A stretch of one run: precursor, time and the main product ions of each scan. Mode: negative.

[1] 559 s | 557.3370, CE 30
{"peak_list": [[61.9272,4],[61.9884,2],[79.9573,1],[96.9601,3],[135.9453,2],[202.0552,2],[202.0788,34],[203.0863,19],[339.1984,4],[473.2847,3],[474.2875,1],[557.3350,100]]}

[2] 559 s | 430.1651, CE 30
{"peak_list": [[96.9605,3],[153.0683,4],[202.0788,100],[203.0862,53],[292.1304,4]]}

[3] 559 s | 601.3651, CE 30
{"peak_list": [[202.0788,100],[203.0866,55],[601.3605,36]]}

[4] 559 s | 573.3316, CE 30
{"peak_list": [[202.0788,100],[203.0861,52],[573.3305,28]]}

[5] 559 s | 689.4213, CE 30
{"peak_list": [[194.1596,3],[202.0788,100],[202.1022,5],[203.0860,51],[325.1839,4],[344.0186,3]]}

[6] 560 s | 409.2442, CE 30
{"peak_list": [[119.0173,6],[135.9452,7],[201.0696,5],[202.0788,100],[202.1020,6],[203.0862,52],[221.0279,3],[325.1819,15],[391.2333,11]]}

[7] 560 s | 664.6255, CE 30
{"peak_list": [[202.0788,100],[203.0859,47]]}

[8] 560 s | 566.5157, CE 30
{"peak_list": [[202.0788,100],[202.1021,5],[203.0861,48],[566.5223,4]]}

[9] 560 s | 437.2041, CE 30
{"peak_list": [[201.0689,4],[202.0788,100],[203.0863,56],[346.2767,3]]}

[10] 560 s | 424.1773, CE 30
{"peak_list": [[61.9884,8],[80.9655,5],[135.9445,3],[201.0718,3],[202.0788,100],[203.0862,49],[325.1872,4],[339.1974,14],[340.2034,5]]}

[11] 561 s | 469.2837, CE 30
{"peak_list": [[61.9884,5],[62.9034,3],[202.0788,100],[203.0861,56],[311.1688,4],[469.2839,83]]}

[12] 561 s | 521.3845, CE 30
{"peak_list": [[83.9341,3],[135.9457,4],[163.1126,17],[201.0705,4],[202.0788,100],[203.0866,56],[227.9866,3],[255.2418,3]]}

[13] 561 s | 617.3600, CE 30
{"peak_list": [[201.0702,5],[202.0552,6],[202.0788,100],[203.0861,47],[617.3572,22]]}

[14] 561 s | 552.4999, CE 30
{"peak_list": [[201.0713,4],[202.0788,100],[203.0861,52],[255.2353,4],[261.2234,5],[552.5013,6]]}

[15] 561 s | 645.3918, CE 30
{"peak_list": [[202.0788,100],[202.1021,6],[203.0859,49],[271.7599,3],[339.1996,7],[627.5191,8],[645.3900,39]]}

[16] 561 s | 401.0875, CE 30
{"peak_list": [[61.9885,3],[80.9652,3],[82.1034,4],[96.9604,6],[121.0303,6],[202.0788,100],[202.1021,6],[203.0864,49],[313.0732,7],[360.0410,4]]}

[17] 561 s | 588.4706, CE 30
{"peak_list": [[202.0788,100],[202.1021,6],[203.0865,52],[588.4640,17]]}

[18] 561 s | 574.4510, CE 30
{"peak_list": [[202.0788,100],[202.1022,6],[203.0857,51],[281.2493,9],[574.4525,17]]}

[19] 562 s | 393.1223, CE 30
{"peak_list": [[135.9449,5],[201.0722,4],[202.0788,100],[202.1021,5],[203.0863,44]]}

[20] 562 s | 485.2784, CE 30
{"peak_list": [[200.0507,8],[202.0788,100],[203.0862,53],[224.0688,18],[485.2782,53]]}

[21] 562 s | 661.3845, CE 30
{"peak_list": [[146.1144,3],[202.0554,6],[202.0788,100],[202.1019,5],[203.0857,59],[325.1846,5],[339.1997,6],[651.7063,3],[661.3788,21]]}

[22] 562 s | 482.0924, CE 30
{"peak_list": [[202.0551,6],[202.0788,100],[203.0859,48],[339.1984,5]]}

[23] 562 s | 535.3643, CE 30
{"peak_list": [[75.9445,3],[163.1124,12],[202.0788,100],[202.1022,6],[203.0863,45],[283.2632,4],[339.2036,4],[491.3744,6]]}

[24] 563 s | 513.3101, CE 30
{"peak_list": [[57.0352,5],[61.9881,3],[80.9649,1],[83.0501,1],[94.9809,1],[96.9599,4],[129.0552,1],[135.9450,4],[137.9405,2],[172.9572,2],[184.9375,2],[202.0788,32],[203.0859,16],[248.0055,1],[255.2318,1],[339.1998,16],[340.2013,2],[513.3090,100]]}

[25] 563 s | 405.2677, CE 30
{"peak_list": [[76.9701,4],[80.9651,16],[96.9597,3],[138.9625,3],[201.0696,4],[202.0788,100],[202.1022,6],[203.0861,49]]}

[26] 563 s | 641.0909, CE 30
{"peak_list": [[94.9970,3],[202.0788,100],[203.0858,53],[586.3708,3],[621.4446,3]]}

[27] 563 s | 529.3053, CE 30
{"peak_list": [[201.0682,4],[202.0553,6],[202.0788,100],[203.0859,45],[529.3025,35]]}

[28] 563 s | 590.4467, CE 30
{"peak_list": [[80.9655,1],[111.9067,1],[134.0114,1],[135.9450,2],[184.9380,1],[202.0788,29],[203.0864,16],[219.1763,1],[281.2484,1],[295.2600,1],[311.1689,1],[325.1823,5],[325.3263,1],[336.2210,1],[339.1998,6],[350.2361,4],[378.2314,1],[590.4467,100]]}

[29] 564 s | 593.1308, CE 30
{"peak_list": [[121.0296,15],[201.0697,4],[202.0788,100],[202.1021,6],[203.0862,47],[209.0456,13],[281.2494,3],[339.2005,13],[536.6501,3]]}

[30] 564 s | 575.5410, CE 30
{"peak_list": [[165.8051,3],[202.0788,100],[203.0864,53],[210.0248,3],[281.2473,21],[337.3771,4],[543.4611,3]]}

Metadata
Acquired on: Thermo Orbitrap Exploris 120
Run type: pooled QC
This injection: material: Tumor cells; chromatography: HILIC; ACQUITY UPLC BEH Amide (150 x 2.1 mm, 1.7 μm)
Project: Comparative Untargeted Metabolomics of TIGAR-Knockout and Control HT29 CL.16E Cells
